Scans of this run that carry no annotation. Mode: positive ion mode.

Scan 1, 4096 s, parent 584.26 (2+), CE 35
	pk 237.1312 22
	pk 269.1805 81
	pk 271.1600 21
	pk 297.1410 999
	pk 298.1807 177
	pk 299.1658 141
	pk 300.0630 22
	pk 510.3664 46
	pk 524.4454 31
	pk 539.4214 52
	pk 540.4305 33
	pk 555.2599 21
	pk 565.3156 241
	pk 566.3912 143
	pk 567.3856 46

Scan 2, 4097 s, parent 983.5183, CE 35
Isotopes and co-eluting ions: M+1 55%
	pk 525.7675 362
	pk 555.1790 999
	pk 591.7627 154
	pk 837.9934 434
	pk 937.4264 159

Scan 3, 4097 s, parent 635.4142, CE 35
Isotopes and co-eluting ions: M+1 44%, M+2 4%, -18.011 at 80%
	pk 338.9633 97
	pk 386.3953 104
	pk 419.2691 133
	pk 481.4949 224
	pk 483.7002 110
	pk 491.4404 78
	pk 501.1760 404
	pk 506.2214 84
	pk 553.3856 424
	pk 562.2244 902
	pk 562.9800 260
	pk 566.6578 527
	pk 584.7169 139
	pk 593.4954 100
	pk 597.5823 188
	pk 599.4602 360
	pk 603.5287 443
	pk 617.1577 999

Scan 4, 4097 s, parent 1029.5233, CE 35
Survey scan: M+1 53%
	pk 399.9426 99
	pk 402.4073 98
	pk 993.3210 220
	pk 994.9829 999

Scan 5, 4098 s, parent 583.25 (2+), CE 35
	pk 209.2316 24
	pk 269.1347 67
	pk 270.2928 22
	pk 297.1438 999
	pk 298.2698 83
	pk 299.3137 101
	pk 461.2565 26
	pk 509.3198 34
	pk 510.2992 30
	pk 538.1774 26
	pk 539.2669 61
	pk 555.5126 29
	pk 565.3582 245
	pk 566.4037 107

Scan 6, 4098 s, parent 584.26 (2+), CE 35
	pk 209.0959 20
	pk 269.2086 46
	pk 297.1611 999
	pk 298.1705 212
	pk 299.1738 108
	pk 539.4190 58
	pk 540.4139 38
	pk 565.3310 222
	pk 566.3589 128
	pk 567.4125 25

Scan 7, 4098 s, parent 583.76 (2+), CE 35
	pk 209.2531 25
	pk 269.2474 43
	pk 297.1592 999
	pk 298.2134 165
	pk 299.3138 77
	pk 300.1506 21
	pk 510.4035 36
	pk 539.4332 59
	pk 540.4619 32
	pk 565.4072 210
	pk 566.4431 120

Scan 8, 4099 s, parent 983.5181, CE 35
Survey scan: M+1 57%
	pk 975.4707 999

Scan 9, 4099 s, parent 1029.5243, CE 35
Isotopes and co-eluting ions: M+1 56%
	pk 544.5050 223
	pk 606.3840 114
	pk 627.9533 79
	pk 718.2245 581
	pk 849.4960 81
	pk 995.2206 999
	pk 995.8405 79

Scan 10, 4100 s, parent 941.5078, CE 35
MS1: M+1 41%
	pk 381.3029 339
	pk 438.9919 243
	pk 458.0854 491
	pk 597.4641 949
	pk 603.2375 283
	pk 759.5685 158
	pk 794.8988 999
	pk 795.5997 675
	pk 796.3034 192
	pk 884.2534 320
	pk 894.1366 185
	pk 923.3233 131

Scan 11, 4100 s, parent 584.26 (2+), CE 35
	pk 209.0951 24
	pk 253.2432 22
	pk 269.1703 58
	pk 297.1631 999
	pk 298.1850 189
	pk 299.1930 126
	pk 300.2887 28
	pk 510.3288 29
	pk 524.4000 26
	pk 539.3688 59
	pk 540.3886 38
	pk 565.3233 257
	pk 566.3661 130
	pk 567.4361 24

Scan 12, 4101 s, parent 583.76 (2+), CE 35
	pk 237.1351 24
	pk 269.0635 65
	pk 285.1700 22
	pk 297.1720 999
	pk 298.1964 159
	pk 299.1477 114
	pk 300.2361 24
	pk 510.2222 39
	pk 539.4255 58
	pk 540.3487 25
	pk 555.5983 28
	pk 565.3528 258
	pk 566.3726 129
	pk 567.4332 21

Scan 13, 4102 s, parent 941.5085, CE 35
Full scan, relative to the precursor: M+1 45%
	pk 308.9590 293
	pk 597.3530 438
	pk 599.3747 960
	pk 781.4603 997
	pk 796.7427 579
	pk 925.8618 999

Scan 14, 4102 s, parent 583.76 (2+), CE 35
	pk 236.9621 32
	pk 269.2054 45
	pk 297.1801 999
	pk 298.1854 156
	pk 299.2595 116
	pk 510.4981 26
	pk 539.4673 56
	pk 540.4849 30
	pk 565.3383 221
	pk 566.3958 112
	pk 567.2444 24

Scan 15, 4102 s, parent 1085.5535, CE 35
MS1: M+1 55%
	pk 690.4491 765
	pk 801.3840 999
	pk 980.8961 552
	pk 1017.6522 709

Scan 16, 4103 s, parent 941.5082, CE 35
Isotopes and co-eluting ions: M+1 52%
	pk 305.0432 38
	pk 351.0039 28
	pk 381.4062 21
	pk 421.2492 95
	pk 439.3018 304
	pk 485.0488 81
	pk 503.2835 49
	pk 597.3115 624
	pk 597.9446 69
	pk 602.7819 47
	pk 615.2734 350
	pk 633.5577 25
	pk 760.3419 90
	pk 761.4163 34
	pk 764.9316 37
	pk 776.8999 64
	pk 795.2014 999
	pk 897.3212 28

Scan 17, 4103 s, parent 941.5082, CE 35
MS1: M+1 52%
	pk 439.1600 356
	pk 440.4254 999
	pk 633.4324 772
	pk 706.9484 736
	pk 795.0961 536
	pk 796.4038 545

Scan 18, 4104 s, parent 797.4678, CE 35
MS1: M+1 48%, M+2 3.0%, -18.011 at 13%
	pk 247.1486 21
	pk 369.9473 26
	pk 405.3049 55
	pk 411.3353 30
	pk 421.3163 24
	pk 422.3513 30
	pk 423.3088 468
	pk 439.1469 51
	pk 441.2571 662
	pk 458.8605 20
	pk 581.2783 362
	pk 598.5217 90
	pk 599.3981 999
	pk 616.5333 68
	pk 617.3179 136
	pk 681.9813 24

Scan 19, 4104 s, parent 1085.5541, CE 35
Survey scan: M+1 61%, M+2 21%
	pk 806.6368 746
	pk 835.0198 999
	pk 894.8785 256
	pk 895.7234 433
	pk 940.7125 899
	pk 979.3925 718
	pk 1039.8770 382

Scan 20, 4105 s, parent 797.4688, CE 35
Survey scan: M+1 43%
	pk 299.2190 32
	pk 321.0350 39
	pk 405.2488 103
	pk 420.6757 34
	pk 422.8265 53
	pk 423.4637 592
	pk 439.9385 83
	pk 441.2204 926
	pk 458.7603 59
	pk 506.4169 29
	pk 581.4706 207
	pk 597.6445 54
	pk 598.9908 622
	pk 599.6141 999
	pk 616.7567 148
	pk 617.4073 151
	pk 635.3331 33
	pk 779.3163 37

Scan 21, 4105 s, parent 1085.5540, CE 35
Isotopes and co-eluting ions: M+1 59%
	pk 955.0563 544
	pk 962.4877 357
	pk 1041.6721 112
	pk 1068.0746 999

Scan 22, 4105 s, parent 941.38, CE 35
	pk 439.5024 999
	pk 597.5826 98
	pk 603.6035 313
	pk 761.0241 349
	pk 930.4470 920

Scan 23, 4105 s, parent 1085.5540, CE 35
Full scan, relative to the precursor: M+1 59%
	pk 312.8383 226
	pk 423.6818 295
	pk 581.0488 140
	pk 616.9323 539
	pk 630.0880 697
	pk 678.2020 204
	pk 691.4128 341
	pk 706.6986 918
	pk 725.4377 999
	pk 858.2710 827
	pk 867.3799 414

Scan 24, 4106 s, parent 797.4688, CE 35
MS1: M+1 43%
	pk 319.0813 34
	pk 366.1403 24
	pk 394.3255 31
	pk 406.3204 81
	pk 423.3769 170
	pk 424.3320 239
	pk 441.2592 185
	pk 442.3011 261
	pk 527.7187 28
	pk 582.3298 89
	pk 583.7828 29
	pk 586.2646 23
	pk 599.2278 223
	pk 600.4036 999
	pk 618.0522 114
	pk 636.3235 34
	pk 653.4711 45

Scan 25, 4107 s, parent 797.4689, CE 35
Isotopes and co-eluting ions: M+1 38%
	pk 405.3595 90
	pk 422.2877 28
	pk 423.3447 482
	pk 440.6707 110
	pk 441.3848 531
	pk 563.5196 22
	pk 580.8860 41
	pk 581.5440 231
	pk 597.2239 23
	pk 598.3334 48
	pk 599.2365 999
	pk 616.9620 129

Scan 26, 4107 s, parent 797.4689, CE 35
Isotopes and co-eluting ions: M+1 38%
	pk 269.3323 21
	pk 320.9369 22
	pk 366.2622 42
	pk 405.1868 76
	pk 406.2303 30
	pk 423.2679 515
	pk 424.1635 81
	pk 424.8115 36
	pk 441.3114 584
	pk 442.2899 305
	pk 581.5096 198
	pk 582.5778 57
	pk 599.3425 999
	pk 600.3939 378
	pk 617.0943 246
	pk 618.0803 104
	pk 722.1028 23

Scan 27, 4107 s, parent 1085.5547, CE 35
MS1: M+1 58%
	pk 802.0319 999
	pk 954.1924 289
	pk 962.5811 360

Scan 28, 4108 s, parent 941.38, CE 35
	pk 250.4640 999
	pk 660.3679 683
	pk 711.2011 355
	pk 923.8619 553

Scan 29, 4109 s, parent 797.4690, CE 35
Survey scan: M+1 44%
	pk 320.7599 24
	pk 383.3004 70
	pk 405.3694 50
	pk 423.2946 512
	pk 424.3757 190
	pk 441.2605 623
	pk 442.3575 221
	pk 459.8126 24
	pk 580.8453 48
	pk 581.4905 170
	pk 582.5405 78
	pk 599.2924 999
	pk 600.4016 395
	pk 616.4991 75
	pk 617.2103 120
	pk 618.2674 72

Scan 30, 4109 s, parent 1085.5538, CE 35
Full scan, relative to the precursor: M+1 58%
	pk 566.6483 350
	pk 584.9860 641
	pk 692.0243 460
	pk 746.1956 714
	pk 778.5563 330
	pk 842.0070 134
	pk 938.8228 999
	pk 991.1776 607
	pk 1067.8473 419

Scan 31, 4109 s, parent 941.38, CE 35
	pk 421.1449 999
	pk 470.7306 75
	pk 615.2913 109
	pk 914.7016 181

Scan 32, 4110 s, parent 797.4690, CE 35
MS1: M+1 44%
	pk 316.3160 52
	pk 320.9879 41
	pk 341.0793 57
	pk 406.1450 42
	pk 407.4042 44
	pk 423.3795 127
	pk 424.3784 120
	pk 425.3512 106
	pk 441.4544 105
	pk 443.4203 221
	pk 564.7413 64
	pk 583.4484 95
	pk 599.2044 131
	pk 600.3434 286
	pk 601.3807 999
	pk 618.0135 73
	pk 619.0999 33
	pk 729.2062 48

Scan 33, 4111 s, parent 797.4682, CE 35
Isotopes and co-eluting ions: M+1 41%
	pk 353.3229 36
	pk 365.3863 38
	pk 406.4980 34
	pk 423.4150 130
	pk 424.2270 198
	pk 425.3247 317
	pk 441.3283 252
	pk 442.2919 440
	pk 443.4652 239
	pk 581.3262 63
	pk 582.2455 86
	pk 583.3316 137
	pk 599.4766 182
	pk 600.4167 186
	pk 601.3165 999
	pk 618.1396 180
	pk 618.9745 77
	pk 764.0768 30

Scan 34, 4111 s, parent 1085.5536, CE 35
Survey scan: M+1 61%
	pk 346.3008 232
	pk 550.4633 999
	pk 580.7062 126
	pk 721.6987 399
	pk 858.9235 268
	pk 870.6615 726
	pk 933.5786 898
	pk 1001.3727 454
	pk 1043.5557 248
	pk 1049.5298 685

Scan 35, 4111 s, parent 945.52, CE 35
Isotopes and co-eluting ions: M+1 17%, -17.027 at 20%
	pk 600.6070 138
	pk 724.5469 926
	pk 799.0943 999
	pk 861.1731 443

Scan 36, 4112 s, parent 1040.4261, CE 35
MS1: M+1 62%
	pk 455.0969 193
	pk 633.4212 591
	pk 672.2963 316
	pk 770.9700 783
	pk 831.7755 999

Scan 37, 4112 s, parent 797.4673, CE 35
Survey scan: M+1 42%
	pk 321.0326 49
	pk 382.3656 61
	pk 423.3240 284
	pk 424.3584 369
	pk 425.3828 190
	pk 441.3326 299
	pk 442.2682 365
	pk 443.4620 585
	pk 581.5207 80
	pk 582.4366 46
	pk 583.5473 141
	pk 599.3228 411
	pk 600.6033 459
	pk 601.3015 999
	pk 616.9612 72
	pk 619.0970 368
	pk 719.5352 46
	pk 781.3919 81

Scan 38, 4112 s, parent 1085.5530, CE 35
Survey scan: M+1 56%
	pk 286.1871 533
	pk 381.7401 816
	pk 423.4803 483
	pk 731.5321 504
	pk 805.1101 811
	pk 831.6890 619
	pk 980.2996 297
	pk 995.8618 609
	pk 1050.6594 439
	pk 1055.2195 999
	pk 1055.8772 590

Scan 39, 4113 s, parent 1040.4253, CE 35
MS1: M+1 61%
	pk 583.0806 159
	pk 605.2550 129
	pk 717.9839 184
	pk 725.0953 752
	pk 832.0404 364
	pk 858.2494 528
	pk 908.3289 576
	pk 949.4176 999

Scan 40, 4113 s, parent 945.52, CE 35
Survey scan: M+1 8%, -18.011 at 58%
	pk 543.6614 446
	pk 679.4969 368
	pk 691.7126 448
	pk 768.8309 342
	pk 816.3738 999

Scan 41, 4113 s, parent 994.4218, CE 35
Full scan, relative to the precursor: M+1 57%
	pk 506.5068 201
	pk 646.6962 164
	pk 975.7466 999

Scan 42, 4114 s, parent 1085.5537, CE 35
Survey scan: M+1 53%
	pk 405.0105 74
	pk 455.6766 280
	pk 544.2584 73
	pk 586.2368 228
	pk 810.8984 174
	pk 924.1705 369
	pk 950.6990 421
	pk 1050.5618 999
	pk 1057.2979 154
	pk 1069.0973 448

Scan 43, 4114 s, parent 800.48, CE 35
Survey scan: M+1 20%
	pk 406.2565 67
	pk 407.4355 139
	pk 424.2944 611
	pk 425.5199 310
	pk 441.4633 71
	pk 442.3320 613
	pk 443.3757 615
	pk 554.6069 80
	pk 582.4560 148
	pk 583.6055 126
	pk 584.3809 139
	pk 600.1572 670
	pk 601.3420 553
	pk 602.4944 999
	pk 618.1897 174
	pk 620.1989 77
	pk 636.7436 130
	pk 731.3838 129

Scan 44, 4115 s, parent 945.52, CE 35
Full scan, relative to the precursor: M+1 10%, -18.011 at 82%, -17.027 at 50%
	pk 367.0040 158
	pk 443.4233 228
	pk 650.5090 231
	pk 847.4465 216
	pk 856.1232 203
	pk 927.5764 999

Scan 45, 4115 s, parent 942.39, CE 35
	pk 421.3925 122
	pk 439.2557 364
	pk 457.0450 68
	pk 579.4593 39
	pk 596.7396 49
	pk 597.3810 479
	pk 603.2180 89
	pk 614.4039 34
	pk 615.0162 366
	pk 632.9363 103
	pk 761.2094 45
	pk 765.1356 31
	pk 777.1020 26
	pk 779.1698 74
	pk 795.1710 999
	pk 922.9481 29

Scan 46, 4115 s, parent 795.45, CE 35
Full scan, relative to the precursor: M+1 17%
	pk 353.1512 47
	pk 381.0018 28
	pk 403.7479 30
	pk 409.4285 25
	pk 421.2370 276
	pk 439.4072 999
	pk 597.2053 875
	pk 615.2070 167
	pk 776.8325 36

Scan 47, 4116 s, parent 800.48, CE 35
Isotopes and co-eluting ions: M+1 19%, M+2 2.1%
	pk 406.3999 106
	pk 423.4464 204
	pk 424.4703 473
	pk 425.4327 204
	pk 441.1760 202
	pk 442.3698 537
	pk 443.4014 415
	pk 444.4360 128
	pk 545.4921 87
	pk 582.4114 150
	pk 583.4143 125
	pk 584.5479 180
	pk 600.3177 316
	pk 601.2682 999
	pk 602.3483 948
	pk 620.0500 161
	pk 637.1819 76
	pk 734.4839 73

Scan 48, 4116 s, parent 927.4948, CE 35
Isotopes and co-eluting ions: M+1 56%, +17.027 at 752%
	pk 300.1545 316
	pk 383.2755 999
	pk 393.3220 868
	pk 445.2089 370
	pk 798.5416 552

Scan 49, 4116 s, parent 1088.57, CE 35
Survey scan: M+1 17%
	pk 989.8171 999

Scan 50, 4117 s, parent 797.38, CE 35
	pk 247.2251 24
	pk 365.3212 24
	pk 405.2966 71
	pk 423.3937 474
	pk 440.6891 66
	pk 441.3424 578
	pk 580.8197 32
	pk 581.4675 199
	pk 598.7192 93
	pk 599.4174 999
	pk 616.6363 36
	pk 617.2663 124
	pk 635.0502 24

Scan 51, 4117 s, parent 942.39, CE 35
	pk 381.3568 23
	pk 421.4332 124
	pk 439.2650 406
	pk 457.1778 45
	pk 579.3749 42
	pk 597.2803 562
	pk 603.1754 147
	pk 614.9835 364
	pk 633.0376 75
	pk 760.9350 48
	pk 765.2410 39
	pk 779.1528 75
	pk 795.1658 999

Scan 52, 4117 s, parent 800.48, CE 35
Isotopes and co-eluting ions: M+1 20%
	pk 407.3564 129
	pk 424.4070 753
	pk 425.4520 320
	pk 426.3634 157
	pk 441.5091 115
	pk 442.3738 625
	pk 443.3751 422
	pk 444.2544 140
	pk 583.0784 134
	pk 584.4188 111
	pk 600.4125 873
	pk 601.6463 877
	pk 602.4598 999
	pk 617.5756 143
	pk 618.5304 116
	pk 620.3121 355
	pk 764.2291 165
	pk 782.0199 141

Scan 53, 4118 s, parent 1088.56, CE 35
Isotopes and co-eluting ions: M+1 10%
	pk 385.2423 228
	pk 427.2927 215
	pk 457.2352 422
	pk 509.0692 999
	pk 751.8618 154
	pk 860.0524 211
	pk 1041.1626 725

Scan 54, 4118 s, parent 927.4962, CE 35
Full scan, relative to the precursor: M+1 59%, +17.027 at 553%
	pk 256.7326 532
	pk 365.6677 370
	pk 597.3270 999
	pk 895.5292 401

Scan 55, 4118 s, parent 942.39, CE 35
	pk 421.4005 125
	pk 439.3328 321
	pk 456.3134 21
	pk 457.2252 33
	pk 579.4426 28
	pk 597.3587 501
	pk 603.1094 131
	pk 614.4421 75
	pk 615.0948 331
	pk 632.6251 32
	pk 633.2543 56
	pk 761.0984 37
	pk 777.1513 20
	pk 779.1475 81
	pk 795.1545 999
	pk 923.1119 34

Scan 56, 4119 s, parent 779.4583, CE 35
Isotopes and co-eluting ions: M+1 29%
	pk 255.2181 27
	pk 259.2027 26
	pk 365.3177 75
	pk 378.9702 54
	pk 405.3124 34
	pk 423.4922 899
	pk 471.0966 60
	pk 567.8621 89
	pk 581.4748 999
	pk 599.3054 520
	pk 678.6247 42
	pk 748.6910 21
	pk 762.1402 64

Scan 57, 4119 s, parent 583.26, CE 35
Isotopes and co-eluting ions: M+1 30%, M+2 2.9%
	pk 209.1190 26
	pk 269.2112 79
	pk 279.0882 20
	pk 297.1830 999
	pk 298.2331 47
	pk 299.2043 107
	pk 461.2812 30
	pk 510.4203 29
	pk 523.5110 22
	pk 538.3381 33
	pk 539.4523 75
	pk 565.4053 310
	pk 566.4142 97

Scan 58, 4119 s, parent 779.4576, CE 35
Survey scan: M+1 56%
	pk 229.2079 44
	pk 257.2672 43
	pk 284.7151 27
	pk 365.4487 24
	pk 405.3484 271
	pk 407.0112 44
	pk 419.2559 57
	pk 423.3444 894
	pk 581.4376 999
	pk 599.2534 544
	pk 614.4053 48
	pk 725.3948 41
	pk 760.7831 27

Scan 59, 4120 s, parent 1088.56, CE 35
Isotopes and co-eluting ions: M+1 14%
	pk 424.3282 71
	pk 541.9154 999
	pk 980.3213 849
	pk 1000.9509 679
	pk 1046.4199 660
	pk 1054.5211 144
	pk 1069.4709 215

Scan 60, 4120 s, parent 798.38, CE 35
	pk 365.3892 27
	pk 405.4166 71
	pk 423.4140 367
	pk 441.3224 526
	pk 581.3346 210
	pk 599.3016 999
	pk 617.0914 156
	pk 634.9342 21

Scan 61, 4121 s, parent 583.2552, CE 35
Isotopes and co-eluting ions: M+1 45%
	pk 209.1348 29
	pk 269.2055 104
	pk 270.2010 30
	pk 283.9355 28
	pk 297.1826 999
	pk 298.3538 60
	pk 299.3710 69
	pk 418.3142 34
	pk 461.1953 34
	pk 494.5411 27
	pk 509.3514 38
	pk 537.3399 32
	pk 538.1846 32
	pk 539.3342 53
	pk 555.7173 32
	pk 565.3282 344
	pk 566.4255 115
	pk 568.3558 41

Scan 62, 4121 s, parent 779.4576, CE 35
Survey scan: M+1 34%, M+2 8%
	pk 229.2832 54
	pk 233.0867 36
	pk 245.0507 52
	pk 253.2539 59
	pk 255.2479 44
	pk 285.1994 102
	pk 335.3798 82
	pk 405.2831 211
	pk 423.4728 741
	pk 581.2672 999
	pk 582.0040 40
	pk 598.6351 89
	pk 599.3723 178
	pk 729.5419 122
	pk 761.6973 38

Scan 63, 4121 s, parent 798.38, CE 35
	pk 365.2950 23
	pk 405.3177 57
	pk 423.4078 401
	pk 441.2224 568
	pk 581.3455 192
	pk 599.3055 999
	pk 617.0031 199
	pk 635.0836 25

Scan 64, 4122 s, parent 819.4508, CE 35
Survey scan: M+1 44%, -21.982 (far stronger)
	pk 246.2419 205
	pk 269.1762 657
	pk 299.0671 718
	pk 343.1270 926
	pk 361.0283 999
	pk 361.7524 89
	pk 379.2688 382
	pk 481.7405 147
	pk 657.4589 94
	pk 662.0729 92
	pk 739.7908 189
	pk 807.1945 55

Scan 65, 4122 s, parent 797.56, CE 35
	pk 383.2516 24
	pk 405.3664 57
	pk 423.4067 445
	pk 441.2863 643
	pk 581.3919 215
	pk 598.7631 97
	pk 599.4243 999
	pk 616.4246 31
	pk 617.0695 177

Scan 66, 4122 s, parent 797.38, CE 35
	pk 338.9023 20
	pk 365.4127 27
	pk 405.3130 75
	pk 423.3641 441
	pk 441.3729 601
	pk 581.4487 182
	pk 599.3112 999
	pk 616.6044 26
	pk 617.2136 129
	pk 634.8477 21

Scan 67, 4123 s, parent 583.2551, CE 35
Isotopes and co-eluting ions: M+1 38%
	pk 209.1812 49
	pk 269.2245 92
	pk 297.1647 999
	pk 298.3260 48
	pk 299.2401 135
	pk 450.2923 29
	pk 461.3810 21
	pk 509.3265 44
	pk 510.3937 66
	pk 538.3891 67
	pk 539.4111 107
	pk 565.3879 283
	pk 566.3679 114
	pk 567.3389 24

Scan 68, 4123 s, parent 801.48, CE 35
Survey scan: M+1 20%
	pk 305.7208 276
	pk 425.5223 514
	pk 426.3420 287
	pk 442.2518 601
	pk 443.1032 159
	pk 444.3992 190
	pk 582.5160 247
	pk 583.3882 251
	pk 584.5217 167
	pk 585.3192 147
	pk 600.3599 762
	pk 601.3614 582
	pk 602.5244 786
	pk 603.4830 999
	pk 618.5102 235
	pk 619.3085 193
	pk 620.4424 248
	pk 767.1365 537

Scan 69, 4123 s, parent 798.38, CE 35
	pk 405.4166 79
	pk 423.3098 370
	pk 440.8074 38
	pk 441.4526 453
	pk 581.3522 207
	pk 599.2883 999
	pk 617.0331 203
	pk 634.9827 21

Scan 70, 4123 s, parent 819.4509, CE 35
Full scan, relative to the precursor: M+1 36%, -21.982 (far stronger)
	pk 269.1904 160
	pk 281.1545 67
	pk 299.1452 123
	pk 343.0354 345
	pk 361.0720 999
	pk 418.2374 36
	pk 420.2671 23
	pk 481.3945 31
	pk 500.5148 42
	pk 520.6914 20
	pk 543.1927 34
	pk 657.5281 89
	pk 685.6505 69
	pk 743.4246 38
	pk 773.9355 37

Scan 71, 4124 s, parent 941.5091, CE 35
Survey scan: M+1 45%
	pk 337.3309 69
	pk 381.7802 30
	pk 421.1235 179
	pk 439.2166 632
	pk 549.0762 32
	pk 597.3076 999
	pk 603.0407 51
	pk 615.1503 279
	pk 779.0146 208
	pk 795.1165 555
	pk 795.7314 183
	pk 909.6372 21

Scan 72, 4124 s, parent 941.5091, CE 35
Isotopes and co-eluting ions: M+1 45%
	pk 369.2837 48
	pk 421.1929 182
	pk 422.4629 49
	pk 439.3624 225
	pk 440.1470 115
	pk 482.5485 33
	pk 484.7657 51
	pk 575.0021 44
	pk 579.6637 26
	pk 597.4111 540
	pk 603.0424 135
	pk 614.9620 223
	pk 615.9715 101
	pk 760.9135 37
	pk 779.2125 35
	pk 795.2606 999
	pk 796.0362 94
	pk 923.1346 145

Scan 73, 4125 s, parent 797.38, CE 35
	pk 405.4255 60
	pk 423.3286 444
	pk 441.2684 526
	pk 581.3366 212
	pk 599.2738 999
	pk 617.2013 129

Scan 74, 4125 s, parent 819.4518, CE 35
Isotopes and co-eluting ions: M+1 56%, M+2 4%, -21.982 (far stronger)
	pk 269.0557 123
	pk 281.0578 45
	pk 299.1348 130
	pk 343.1205 457
	pk 361.1835 999
	pk 379.2346 45
	pk 481.5206 27
	pk 589.5519 36
	pk 598.5956 46
	pk 639.6028 42
	pk 657.4567 161
	pk 732.6877 22
	pk 739.7100 29
	pk 744.3806 31
	pk 773.3937 94
	pk 774.7230 29

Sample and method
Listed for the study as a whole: food metagenome, blank sample
MS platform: LTQ-FT (Thermo Fisher Scientific)
Sample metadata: organism: food metagenome; food: Pork hum
Dataset: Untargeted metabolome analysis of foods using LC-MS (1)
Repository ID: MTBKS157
